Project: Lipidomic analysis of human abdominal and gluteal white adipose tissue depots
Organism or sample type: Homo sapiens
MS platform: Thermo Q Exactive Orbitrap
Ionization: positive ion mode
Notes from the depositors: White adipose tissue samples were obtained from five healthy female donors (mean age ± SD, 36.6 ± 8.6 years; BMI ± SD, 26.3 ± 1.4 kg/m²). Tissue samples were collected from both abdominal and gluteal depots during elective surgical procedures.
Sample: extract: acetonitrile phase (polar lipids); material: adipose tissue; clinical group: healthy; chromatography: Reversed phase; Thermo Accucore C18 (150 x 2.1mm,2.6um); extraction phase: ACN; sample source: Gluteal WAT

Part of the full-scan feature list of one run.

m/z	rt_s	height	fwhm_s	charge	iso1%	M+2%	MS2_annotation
316.2121	46	1.6e8	8	-	-	-
300.1990	46	4.4e7	8	-	-	-
485.3594	46	2.8e7	8	1	27	-	C26H49N2O6+
302.1966	46	1.1e7	8	-	-	-
441.3331	46	8.2e6	8	1	22	-	C24H45N2O5+
322.2119	46	6.3e6	8	2	36	-
585.3754	46	5.3e6	8	-	-	-
601.3970	46	4.4e6	8	-	-	-
557.3707	46	1.8e6	13	-	-	-
274.2016	46	7.9e5	10	-	-	-
432.2812	46	6.1e5	8	-	-	-
257.1629	48	2.8e8	8	1	15	-
273.1369	48	4.6e7	8	1	15	6
272.1861	48	1.2e7	10	-	-	-	C14H26NO4+
268.1912	48	5.4e6	10	1	14	-	C15H26NO3+
261.1312	48	3.9e6	8	-	-	-
305.1577	48	2.8e6	10	-	-	-
298.1896	48	2.3e6	8	-	-	-
430.9149	48	1.2e6	10	3	87	-
362.9268	48	1.2e6	10	-	-	-
330.2281	48	1.1e6	10	-	-	-
283.1758	48	1.0e6	10	-	-	-
569.3812	48	9.9e5	8	-	-	-
344.2279	48	9.4e5	10	-	-	-
388.2550	48	7.8e5	10	-	-	-
498.9020	48	6.7e5	16	-	-	-
491.3368	51	1.2e8	10	1	30	-
430.2445	51	4.8e6	13	1	22	-	C21H36NO8+
470.3583	51	2.3e6	8	-	-	-
306.2069	51	1.5e6	10	1	22	-	C18H28NO3+
251.1760	53	2.1e7	11	1	17	-	Lidocaine-N-Oxide, C14H22N2O2 [M+H]+
393.2520	53	5.0e6	11	1	14	-
713.4231	53	4.8e6	11	1	40	10
357.2152	53	2.0e6	11	2	52	-
262.2191	53	1.4e6	8	-	-	-
273.1674	53	1.3e6	11	-	-	-
838.5433	53	6.8e5	16	1	43	-
278.1521	56	1.9e6	11	-	-	-
251.1853	56	8.6e5	11	-	-	-
328.2851	56	7.0e5	8	-	-	-	C19H38NO3+
299.1107	56	6.7e5	8	-	-	-
498.8046	59	3.9e6	24	2	54	-
290.2503	59	1.7e6	11	-	-	-
261.1104	59	1.5e6	13	-	-	-
882.5694	59	1.1e6	21	1	50	15
262.2381	61	2.0e7	8	1	15	-
441.7886	61	6.5e6	24	2	53	-
469.2554	61	3.3e6	11	-	-	-
491.2373	61	2.8e6	11	-	-	-
260.2588	61	2.5e6	8	-	-	-	C15H34NO2+
342.3006	61	2.3e6	11	-	-	-	C20H40NO3+
419.7755	61	2.1e6	27	2	47	-
514.3129	61	1.7e6	13	-	-	-
434.7809	61	1.1e6	21	2	51	-
362.7593	61	8.5e5	24	2	42	-
260.2225	61	8.0e5	16	-	-	-	C14H30NO3+
294.8615	61	7.0e5	16	3	44	-
267.1958	61	6.9e5	16	-	-	-
393.2863	64	1.7e7	8	1	21	3	C21H37N4O3+
376.2597	64	7.2e6	8	-	-	-	C21H34N3O3+
421.3177	64	5.4e6	8	-	-	-
327.0082	64	2.1e6	16	-	-	-
329.0053	64	2.0e6	8	-	-	-
308.1256	64	1.2e6	8	-	-	-
463.8022	64	7.8e5	21	2	42	-
318.1914	64	7.2e5	8	-	-	-
505.3539	64	6.5e5	8	-	-	-
255.1959	64	6.3e5	16	-	-	-
274.2744	67	2.5e8	11	1	18	2
460.2700	67	1.1e8	8	1	29	5
415.2122	67	8.3e7	8	1	27	4
432.2388	67	6.1e7	8	1	26	4
286.1441	67	4.8e7	11	1	19	-	Piperine, C17H19NO3 [M+H]+
454.2920	67	4.1e7	11	1	25	3	C23H40N3O6+
459.2475	67	1.5e7	8	1	27	-
475.2213	67	8.5e6	8	1	28	-
325.1398	67	7.9e6	8	-	-	-
486.2664	67	7.3e6	8	1	25	-
437.1941	67	7.2e6	8	1	23	-
453.1682	67	6.5e6	8	1	30	-
318.3006	67	6.4e6	8	1	24	-
446.2545	67	5.3e6	8	1	23	-	C25H36NO6+
437.2653	67	4.4e6	11	-	-	-
318.2813	67	3.6e6	13	1	17	-
281.1387	67	2.6e6	8	-	-	-	C15H21O5+
649.3855	67	2.6e6	8	-	-	-
322.2379	67	2.5e6	13	1	30	-
384.7726	67	2.4e6	32	2	68	-
441.2081	67	1.7e6	8	-	-	-
485.2704	67	1.6e6	8	-	-	-
439.3146	67	1.2e6	11	-	-	-
425.7755	67	1.1e6	16	2	58	-
468.3074	67	1.1e6	11	-	-	-
850.5429	67	1.0e6	13	1	59	15
317.2850	67	9.2e5	8	-	-	-
461.3271	67	9.0e5	11	2	57	-
498.2991	67	8.9e5	8	-	-	-
356.3163	67	8.8e5	11	-	-	-	C21H42NO3+
474.2858	67	8.4e5	8	-	-	-
417.3013	67	6.9e5	13	-	-	-
483.3412	67	6.7e5	11	2	44	-
482.3233	69	1.3e7	11	1	25	-
381.2026	69	9.3e6	11	-	-	-
567.3648	69	3.4e6	13	-	-	-
458.2350	69	2.2e6	8	-	-	-
728.5165	69	1.5e6	13	1	49	-
772.5425	69	1.3e6	11	1	44	-
816.5689	69	8.1e5	11	1	59	-
526.3309	69	7.0e5	8	-	-	-
312.1598	72	1.1e7	13	1	20	-
684.4904	72	2.0e6	16	1	42	11
269.2116	72	6.9e5	24	-	-	-
640.4642	75	2.5e6	16	1	32	11
321.2429	75	6.5e5	11	-	-	-	C20H33O3+
425.3170	77	7.5e7	11	1	30	5	C27H41N2O2+
290.2694	77	2.3e7	16	1	17	2	C16H36NO3+
272.2589	77	4.9e6	16	1	16	-	C16H34NO2+
596.4380	77	2.7e6	13	1	38	6
552.4118	77	2.5e6	13	1	29	6
387.1937	77	7.5e5	11	-	-	-
307.2484	77	7.3e5	8	-	-	-	C16H35O5+
508.3856	80	2.0e6	16	1	28	4	C26H54NO8+
464.3592	83	1.5e6	19	1	27	-
327.0786	83	1.2e6	11	-	-	-
420.3330	83	9.5e5	16	1	25	-
304.3005	85	1.6e6	13	1	22	-	C21H38N [M]+
510.3190	85	1.2e6	8	-	-	-
320.2075	85	8.9e5	8	-	-	-
294.2070	91	1.4e7	8	1	18	-	C17H28NO3+
322.2382	91	1.0e7	8	1	20	-
277.1805	91	1.7e6	11	-	-	-	C17H25O3+
365.1366	93	1.1e6	11	-	-	-
388.2126	93	9.8e5	11	-	-	-
358.2018	102	8.6e6	11	1	22	-	C21H28NO4+
302.3058	102	7.2e6	11	1	19	-
313.1439	102	6.9e6	11	1	20	-
335.1258	102	6.4e6	11	-	-	-
351.0999	102	3.8e6	11	-	-	-
288.2539	102	1.3e6	11	-	-	-	Lauryl diethanolamide, C16H33NO3 [M+H]+
256.3004	102	1.1e6	11	1	18	-
672.3870	104	1.7e6	8	-	-	-
677.3422	104	1.0e6	8	-	-	-
700.4181	104	7.0e5	8	-	-	-
258.2798	110	1.6e6	11	1	17	-
608.3918	110	8.0e5	11	-	-	-
267.1726	112	3.6e6	11	-	-	-	C12H28O4P+
301.1416	115	1.4e7	11	1	17	-
279.1597	115	7.9e6	11	1	19	-	C16H23O4+
324.2175	115	3.5e6	11	1	20	-
317.1156	115	1.7e6	11	1	17	-
318.3009	115	1.2e6	11	1	21	-
399.2516	117	2.0e6	11	1	21	-	C18H40O7P+
332.3318	128	7.4e5	11	1	24	-	C23H42N [M]+
678.4803	133	1.0e6	11	1	42	-
778.4502	133	8.9e5	11	1	45	-
494.3255	133	8.8e5	13	1	25	-
634.4541	136	1.8e6	13	1	38	8	Nonoxynol-9, C33H60O10 [M+NH4]+
590.4278	141	2.2e6	11	1	34	7
544.3413	141	1.7e6	21	1	30	5	LPC 20:4, C28H50NO7P [M+H]+
425.2156	141	1.0e6	11	-	-	-
403.2337	141	8.5e5	11	-	-	-
448.2918	141	6.0e5	11	-	-	-
546.4014	144	2.8e6	11	1	30	7	C29H56NO8+
258.2434	144	6.7e5	11	-	-	-	C15H32NO2+
502.3750	147	2.9e6	13	1	30	-
520.3411	149	4.6e6	14	1	30	5	LPC 18:2, C26H50NO7P [M+H]+
368.2803	149	9.8e5	8	1	20	-
502.2942	149	9.6e5	16	1	31	-
458.3487	152	2.8e6	11	1	27	-
326.3787	152	1.5e6	16	1	23	-
398.2335	155	4.1e6	11	-	-	-
414.3223	155	1.9e6	13	1	23	-
644.4958	155	1.2e6	11	1	37	-
330.3372	158	2.9e6	13	1	20	-	C20H44NO2+
600.4695	158	1.5e6	13	1	35	-
370.2960	160	1.0e6	11	1	23	-	C21H40NO4+
396.3118	160	9.8e5	11	1	25	-
343.2039	160	9.4e5	8	-	-	-	C18H32O4P+
410.2910	160	8.1e5	13	1	25	-
732.5484	160	8.0e5	11	1	40	-
398.3273	163	2.0e6	11	1	28	-
512.4169	166	2.0e6	13	1	30	-	C26H58NO8+
688.5219	166	1.1e6	11	1	39	9
751.4155	168	4.6e6	11	1	45	12
644.4956	168	1.9e6	11	1	34	8
746.4599	171	6.6e6	11	1	46	12
468.3905	171	2.6e6	13	1	25	-
774.4910	171	1.9e6	11	1	47	13
767.3879	171	1.2e6	11	1	44	17
600.4693	174	2.1e6	11	1	34	7	Polidocanol, C30H62O10 [M+NH4]+
424.3640	176	4.4e6	11	1	25	3	C22H50NO6+
556.4429	176	3.6e6	11	1	32	7
251.0472	176	8.4e5	11	-	-	-
730.4651	179	1.8e7	11	1	46	11
735.4200	179	9.3e6	11	1	45	11
758.4958	179	5.1e6	11	1	47	12
746.5634	179	8.5e5	16	1	40	10
512.4168	182	3.5e6	11	1	30	5
702.5374	184	1.3e6	13	1	39	11
468.3905	187	3.5e6	11	1	27	4
658.5112	187	1.8e6	16	1	37	8	C33H72NO11+
530.3485	190	2.9e7	11	1	35	7
502.3173	190	2.3e7	11	1	32	6	C29H44NO6+
485.2907	190	1.4e7	11	1	33	-	C29H41O6+
507.2726	190	4.2e6	11	1	32	-
556.3449	190	3.6e6	11	-	-	-
424.3640	190	3.3e6	11	1	24	11	C22H50NO6+
523.2468	190	3.3e6	11	1	31	-
614.4848	190	2.2e6	13	1	33	8
516.3330	190	1.8e6	8	-	-	-	C30H46NO6+
528.3139	190	1.7e6	8	-	-	-
337.2013	190	8.4e5	8	-	-	-	C19H29O5+
496.3408	195	1.2e7	14	1	27	4	LPC 16:0, C24H50NO7P [M+H]+
570.4585	195	2.8e6	16	1	31	6	C29H64NO9+
380.3377	195	2.2e6	11	1	21	-
463.1316	195	1.0e6	11	-	-	-
363.3109	195	1.0e6	11	1	21	-
399.1789	195	8.2e5	235	-	-	-
383.2047	198	5.7e6	102	1	21	3
336.3265	198	2.0e6	11	1	24	-	C22H42NO+
376.3190	198	1.8e6	11	-	-	-
399.3953	198	1.0e6	11	-	-	-
529.4003	201	3.4e7	11	1	29	5	C32H53N2O4+
526.4324	201	3.6e6	16	1	30	6
528.3944	201	2.3e6	11	-	-	-
551.3822	201	1.3e6	16	-	-	-
352.3212	203	8.5e6	11	1	25	-	C22H42NO2+
482.4057	203	5.2e6	16	1	26	5
717.4098	203	5.1e6	8	1	46	-
522.3564	203	4.2e6	13	1	26	-	LPC 18:1, C26H52NO7P [M+H]+
374.3033	203	2.8e6	8	-	-	-
733.3825	203	2.1e6	11	1	54	-
397.3792	203	1.9e6	14	-	-	-
319.2846	203	1.2e6	14	-	-	-	Triethylene Glycol Monododecyl Ether, C18H38O4 [M+H]+
336.3111	203	1.0e6	14	-	-	-
430.3898	203	9.2e5	14	-	-	-	C25H52NO4+
712.4545	206	2.3e7	11	1	42	-
714.4188	206	8.1e6	8	1	42	-
259.1693	206	2.9e6	11	-	-	-
740.4831	206	2.3e6	11	-	-	-
741.4030	206	1.1e6	11	1	71	-
742.5692	206	9.6e5	11	-	-	-
602.3451	206	7.6e5	8	-	-	-
714.4698	209	1.6e9	11	1	45	12
719.4239	209	1.7e8	11	1	46	12
742.4999	209	1.4e8	11	1	48	12
735.3978	209	6.1e7	13	1	44	15
473.1925	209	2.2e7	8	1	26	4
307.1290	209	1.9e7	11	1	17	-
728.4841	209	1.0e7	11	1	48	11
529.2552	209	9.2e6	11	1	33	-
585.3178	209	7.5e6	8	1	38	8
361.2227	209	4.7e6	331	1	22	-	Tributyl citrate, C18H32O7 [M+H]+
363.1914	209	1.3e6	11	-	-	-
325.1398	209	1.3e6	11	-	-	-
804.4024	209	1.2e6	11	1	37	-
487.3529	209	1.2e6	11	1	23	-
755.4955	209	1.1e6	11	1	26	-
641.3802	209	1.0e6	11	-	-	-
787.4110	209	8.3e5	11	1	77	-
275.2583	209	8.2e5	11	-	-	-
836.5043	209	7.6e5	13	1	36	-
777.3844	209	7.5e5	11	-	-	-
770.5287	209	7.5e5	11	-	-	-
756.5176	209	7.4e5	11	-	-	-
786.5273	209	6.5e5	11	-	-	-
438.3794	211	7.6e6	16	1	26	-
378.2495	211	1.3e6	347	1	20	-
406.2809	214	3.3e6	237	1	25	4	C20H40NO7+
730.4634	214	1.6e6	11	1	42	-
654.3330	214	1.0e6	48	1	43	-
672.5272	217	8.1e5	16	1	30	-
394.3534	219	2.1e6	16	1	18	-	C21H48NO5+
315.2535	219	7.2e5	11	-	-	-	Dibutyl sebacate, C18H34O4 [M+H]+
480.3463	222	2.5e6	13	1	27	-	C24H51NO6P+
309.3270	222	1.1e6	11	1	20	-
628.5009	222	1.0e6	16	1	35	-
485.3614	225	5.7e6	8	1	33	-
427.3583	225	3.2e6	8	1	32	-
508.4375	225	1.5e6	8	1	37	-
445.3688	225	1.4e6	8	1	31	-	C29H49O3+
501.3355	225	6.8e5	8	-	-	-
430.3903	227	2.3e6	11	1	26	-	C25H52NO4+
584.4747	227	1.3e6	16	1	34	-
506.3619	227	6.1e5	14	1	31	-	C26H53NO6P+
440.4109	230	9.7e6	11	1	30	4	C27H54NO3+
358.3687	233	3.4e6	11	1	25	-
540.4484	233	1.6e6	16	1	32	-
482.3620	233	6.4e5	11	1	29	-	C24H53NO6P+
438.2991	236	8.8e5	11	-	-	-	C21H45NO6P+
404.3018	238	1.8e7	11	1	23	-
409.2569	238	8.2e6	8	1	23	-
432.3330	238	6.4e6	11	1	25	-
271.1910	238	3.6e6	11	-	-	-	C15H27O4+
425.2309	238	3.1e6	8	1	23	-
496.4221	238	2.4e6	19	1	31	5
672.5274	238	7.4e5	11	1	42	-
452.3958	244	4.6e6	19	1	25	4
628.5009	244	1.2e6	11	1	34	-	C32H70NO10+
515.2913	246	4.4e6	11	1	27	-
263.0087	246	8.7e5	11	-	-	-
532.3179	246	7.1e5	11	-	-	-
584.4749	249	1.4e6	11	1	31	-	C30H66NO9+
300.2905	252	2.8e6	11	1	19	-
408.3695	252	1.2e6	21	1	25	-
540.4488	254	1.6e6	11	1	32	-
430.3904	257	2.0e6	11	1	25	-	C25H52NO4+
554.1777	260	2.9e6	11	1	48	33
371.1022	260	1.1e6	11	1	27	-
623.4544	262	6.9e5	13	2	67	-
515.2914	265	5.9e6	11	1	25	-
383.2048	265	5.3e6	376	-	-	-
532.3180	265	1.4e6	11	-	-	-
601.4415	265	7.9e5	13	2	66	-
537.2733	265	7.1e5	11	-	-	-
579.4282	268	9.3e5	11	2	64	-
557.4150	270	8.5e5	13	2	67	-
733.4415	273	9.4e5	8	-	-	-
728.4861	273	9.2e5	8	-	-	-
524.3727	276	6.6e6	13	1	29	5	LPC 18:0, C26H54NO7P [M+H]+
535.4019	276	7.1e5	16	2	58	-
692.3104	281	2.9e6	8	1	33	-
697.2658	281	9.2e5	8	-	-	-
720.3417	281	7.7e5	8	-	-	-
364.3429	281	7.0e5	11	1	23	-
423.2881	281	6.1e5	11	-	-	-
491.3755	281	6.1e5	14	2	56	-
482.3255	284	7.1e5	8	-	-	-
738.3893	292	1.0e6	8	-	-	-
717.4601	292	9.3e5	8	-	-	-
362.2986	297	2.0e6	13	2	48	-
902.3967	297	8.8e5	8	-	-	-
723.5897	300	9.1e5	16	1	52	11
802.5230	300	6.2e5	8	-	-	-
340.2853	302	3.8e6	13	2	40	-
679.5635	302	1.1e6	13	1	43	-
504.3696	305	1.6e6	11	-	-	-
458.4215	308	6.9e5	21	1	32	-	C27H56NO4+
747.5353	308	6.7e5	27	2	66	-
725.5222	310	9.2e5	24	2	84	-
692.3102	313	2.5e6	11	-	-	-
703.5092	313	1.3e6	29	2	80	-
697.2655	313	8.8e5	11	-	-	-
468.4422	316	3.2e6	11	1	31	-
681.4958	316	1.7e6	24	2	74	-
659.4828	318	2.0e6	29	2	75	-
628.1962	321	4.4e6	11	1	58	41
637.4697	321	2.3e6	34	2	76	-
615.4566	326	2.5e6	24	2	72	-
284.2954	326	1.5e6	24	1	18	-
918.6221	329	9.1e6	8	1	58	19
923.5773	329	7.0e6	11	1	60	19
939.5511	329	3.3e6	11	1	61	24
593.4434	329	2.9e6	24	2	70	-
946.6531	329	2.2e6	8	1	60	-
571.4304	332	2.8e6	24	2	64	-
328.3215	332	1.9e6	11	-	-	-
413.2672	337	2.7e7	24	1	27	4
436.3431	337	1.7e7	26	1	29	5
429.2412	337	5.5e6	40	1	28	6
540.4274	337	3.5e6	11	1	36	-	C31H58NO6+
549.4173	337	2.6e6	24	2	64	-
803.5447	337	1.5e6	11	1	50	16
422.3273	337	8.1e5	34	1	39	-	C25H44NO4+
454.2936	337	6.0e5	42	1	28	-
391.2852	340	3.0e7	18	1	27	-
527.4042	340	1.8e6	26	2	60	-
279.1597	340	1.5e6	26	1	17	-	C16H23O4+
746.4601	342	2.6e6	16	1	43	12
790.5604	342	8.4e5	16	1	46	15	C42H81NO10P+
774.4914	342	6.9e5	24	1	55	15
458.4216	342	6.2e5	13	-	-	-	C27H56NO4+
751.4154	345	1.7e6	26	1	41	13
510.4531	345	1.7e6	11	1	35	-
505.3909	345	1.4e6	37	2	61	-
476.3302	345	1.0e6	56	1	28	6
554.4794	345	9.0e5	13	1	39	-
459.3033	345	7.5e5	58	1	28	-
371.3163	347	1.2e7	11	1	24	3	Di(2-ethylhexyl) adipate, C22H42O4 [M+H]+
393.2985	347	9.3e6	13	1	23	3
416.3743	347	6.1e6	11	1	25	3
388.3431	347	1.5e6	11	1	25	-	C22H42O4 [M+NH4]+
483.3779	347	1.3e6	32	2	51	-
409.2724	347	8.6e5	13	-	-	-
451.3193	353	7.1e7	11	1	26	4
473.3013	353	3.3e7	11	1	26	4
496.3772	353	2.6e7	11	1	26	4
489.2753	353	2.8e6	11	1	28	-
482.3615	353	2.2e6	11	-	-	-
499.2973	353	1.7e6	11	1	26	-
522.3736	353	1.5e6	11	-	-	-
477.3157	353	1.1e6	11	-	-	-
468.3460	353	7.6e5	8	-	-	-
860.6686	358	6.2e5	24	1	42	14
504.3615	363	9.9e5	58	1	32	-
816.6424	363	6.7e5	16	1	43	12
934.6424	366	2.8e6	8	1	64	22
955.5714	366	1.4e6	8	1	64	-
939.5976	366	1.0e6	8	1	64	-
772.6160	369	6.1e5	29	1	41	-
